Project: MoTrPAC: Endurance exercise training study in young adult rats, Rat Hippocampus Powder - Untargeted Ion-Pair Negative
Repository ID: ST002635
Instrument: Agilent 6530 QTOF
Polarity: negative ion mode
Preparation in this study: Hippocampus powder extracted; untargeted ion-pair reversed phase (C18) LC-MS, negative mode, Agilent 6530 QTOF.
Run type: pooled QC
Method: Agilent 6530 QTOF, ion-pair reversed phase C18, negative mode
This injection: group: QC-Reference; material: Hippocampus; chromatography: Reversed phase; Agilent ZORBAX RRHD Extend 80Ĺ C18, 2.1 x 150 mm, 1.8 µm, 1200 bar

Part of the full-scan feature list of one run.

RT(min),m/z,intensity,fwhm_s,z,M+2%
1.26,874.095,1.1e4,5,1,37
1.26,881.168,1.0e4,4,-,-
1.26,999.111,8.3e3,3,1,-
1.26,1124.123,7.5e3,3,-,-
1.26,1131.197,6.5e3,4,1,47
1.26,506.124,6.4e3,5,1,13
1.26,1006.185,6.3e3,3,-,-
1.26,763.226,3.9e3,4,1,16
1.26,888.240,3.2e3,4,-,-
1.26,1013.256,2.9e3,6,-,-
1.26,1008.180,2.8e3,4,1,-
1.26,758.152,2.7e3,5,-,-
1.26,839.123,2.5e3,4,-,-
1.26,589.093,2.5e3,5,-,-
1.26,521.033,2.4e3,6,-,-
1.28,124.008,4.4e4,6,1,4
1.28,499.052,1.7e4,5,1,20
1.28,249.022,1.5e4,6,1,9
1.28,79.958,4.4e3,6,-,-
1.28,145.062,3.8e3,7,-,-
1.28,616.130,2.5e3,4,-,-
1.28,771.062,2.4e3,5,-,-
1.29,278.981,2.2e4,5,1,-
1.29,630.121,5.5e3,4,-,-
1.29,880.149,4.7e3,4,-,-
1.29,755.135,3.9e3,3,-,-
1.29,637.195,3.4e3,6,-,-
1.29,411.075,3.3e3,5,-,-
1.29,887.222,3.0e3,5,-,-
1.29,661.104,2.9e3,5,-,-
1.29,762.207,2.6e3,4,-,-
1.29,1012.237,2.6e3,4,-,-
1.31,367.105,2.0e4,4,1,-
1.31,286.060,5.8e3,6,-,-
1.31,505.106,3.9e3,4,-,-
1.31,366.108,3.9e3,5,-,-
1.31,636.174,3.0e3,3,-,-
1.31,115.921,2.4e3,5,-,-
1.33,555.154,4.4e3,4,1,-
1.33,547.169,3.1e3,4,-,-
